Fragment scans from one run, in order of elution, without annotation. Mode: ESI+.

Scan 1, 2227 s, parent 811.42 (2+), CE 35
**Large [25-100%]** 680.25 736.75 737.52
**Medium [5-25%]** 666.25 681.03 722.71 788.26 1066.53 1164.64 1165.58

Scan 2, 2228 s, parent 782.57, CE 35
**Large [25-100%]** 501.49 502.56 504.29 520.40 547.09 620.39 654.76 670.52 736.15 764.42

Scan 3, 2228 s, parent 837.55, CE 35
**Large [25-100%]** 313.90 542.17 549.16 706.94 748.47 764.14 786.82 795.39 819.31 820.20

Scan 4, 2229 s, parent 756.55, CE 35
**Large [25-100%]** 478.33 496.53 500.41
**Medium [5-25%]** 441.56 594.27 600.60 614.38
**Small [0-5%]** 486.17 573.64 615.80

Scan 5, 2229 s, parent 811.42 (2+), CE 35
**Large [25-100%]** 680.60 736.89
**Medium [5-25%]** 666.31 679.98 722.75 788.26 793.76 1066.48 1164.55 1165.55

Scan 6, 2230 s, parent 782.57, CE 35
**Large [25-100%]** 385.37 500.44 502.38 520.39 557.28 620.11 628.07 684.41 736.03
**Medium [5-25%]** 410.48

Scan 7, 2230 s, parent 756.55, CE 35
**Large [25-100%]** 478.41 500.35 518.62 601.40
**Medium [5-25%]** 259.65 377.86 441.19 573.41 710.09 728.46

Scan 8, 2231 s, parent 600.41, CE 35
**Large [25-100%]** 507.31 508.41 581.37 582.40
**Medium [5-25%]** 221.21 237.27 377.24 378.22 442.28 564.47

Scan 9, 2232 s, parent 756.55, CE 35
**Large [25-100%]** 496.30 500.35
**Medium [5-25%]** 478.20 518.57 600.10 600.82 609.73 738.48
**Small [0-5%]** 577.61 599.30

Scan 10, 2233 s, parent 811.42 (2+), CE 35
**Large [25-100%]** 680.19 736.74 737.52
**Medium [5-25%]** 666.38 681.02 722.79 788.47 1066.42 1164.53 1165.50

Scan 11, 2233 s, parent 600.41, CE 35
**Large [25-100%]** 507.29 508.34 582.39
**Medium [5-25%]** 221.12 222.19 365.25 442.18 563.38 564.40 581.41

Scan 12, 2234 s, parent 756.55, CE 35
**Large [25-100%]** 478.28 496.11 500.16 600.37
**Medium [5-25%]** 369.56 502.39 573.37 599.16 615.51 658.36

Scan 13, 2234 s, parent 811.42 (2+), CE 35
**Large [25-100%]** 680.24 736.90
**Medium [5-25%]** 666.37 681.03 722.93 788.50 793.60 1164.58 1165.52 1222.45

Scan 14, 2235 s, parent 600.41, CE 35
**Large [25-100%]** 507.31 508.38 582.37
**Medium [5-25%]** 209.23 221.35 233.17 365.27 442.37 564.38 581.54

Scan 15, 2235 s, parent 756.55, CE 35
**Large [25-100%]** 496.40 500.51 584.29 615.03
**Medium [5-25%]** 518.46 601.32

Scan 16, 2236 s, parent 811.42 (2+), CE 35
**Large [25-100%]** 680.24 736.75 737.45
**Medium [5-25%]** 666.20 680.94 722.72 788.47 1164.53 1165.52 1222.55

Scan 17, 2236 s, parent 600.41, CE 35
**Large [25-100%]** 507.28 508.31 582.44
**Medium [5-25%]** 207.27 209.31 221.10 222.21 494.18 564.40 581.54

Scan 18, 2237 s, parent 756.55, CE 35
**Large [25-100%]** 478.50 496.11 500.47 501.32 601.77 614.62
**Medium [5-25%]** 379.34 518.40 519.39 740.82

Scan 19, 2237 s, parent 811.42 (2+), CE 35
**Large [25-100%]** 680.21 680.91 736.76 737.47 788.46 1165.47
**Medium [5-25%]** 666.49 722.94 793.62 1222.56

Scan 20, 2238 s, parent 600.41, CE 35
**Large [25-100%]** 508.44 582.43
**Medium [5-25%]** 221.16 281.53 442.33 507.32 564.35 581.44
**Small [0-5%]** 377.59 378.46

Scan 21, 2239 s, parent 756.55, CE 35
**Large [25-100%]** 478.37 500.43 573.39 600.39
**Medium [5-25%]** 452.43 496.35 593.84 710.07
**Small [0-5%]** 289.09 609.05

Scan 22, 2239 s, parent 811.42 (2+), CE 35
**Large [25-100%]** 680.16 736.76 737.45
**Medium [5-25%]** 666.15 666.92 680.96 722.98 788.46 1165.51 1222.56

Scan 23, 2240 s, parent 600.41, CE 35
**Large [25-100%]** 507.32 508.32 582.39
**Medium [5-25%]** 207.11 221.12 222.25 442.39 490.39 564.37 581.37

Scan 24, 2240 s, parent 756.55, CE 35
**Large [25-100%]** 496.14 500.48 573.63 576.08 601.63 614.40 615.66 697.61 710.10
**Medium [5-25%]** 600.37

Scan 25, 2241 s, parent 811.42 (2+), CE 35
**Large [25-100%]** 680.24 736.76 737.50
**Medium [5-25%]** 666.43 680.89 723.00 788.47 1164.58 1165.54 1222.49

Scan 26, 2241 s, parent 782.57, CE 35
**Large [25-100%]** 268.99 500.22 554.00 599.46 610.80 641.45 723.27 757.01 764.88 766.75

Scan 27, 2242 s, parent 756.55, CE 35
**Large [25-100%]** 478.31 496.32 500.24
**Medium [5-25%]** 259.22 599.81 710.14 738.28
**Small [0-5%]** 483.33 573.42

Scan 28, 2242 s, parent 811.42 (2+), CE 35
**Large [25-100%]** 680.50 736.72 737.42
**Medium [5-25%]** 666.10 679.82 722.75 788.44 1164.47 1165.53 1222.56

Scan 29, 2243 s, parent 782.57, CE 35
**Large [25-100%]** 311.29 500.52 502.23 504.33 522.36 532.35 597.34 646.65 699.27 722.37

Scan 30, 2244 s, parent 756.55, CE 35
**Large [25-100%]** 478.36 496.45 500.48 573.66 599.77 600.49
**Medium [5-25%]** 584.40 614.82 709.71 732.60

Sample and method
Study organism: Spinacia oleracea
Mass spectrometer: LTQ-FT (Thermo Fisher Scientific)
Sample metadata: organism: Spinacia oleracea; tissue: leaf; cultivar: Wasesaradaakari
Data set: Comparison of leaf metabolites among spinach varieties
Repository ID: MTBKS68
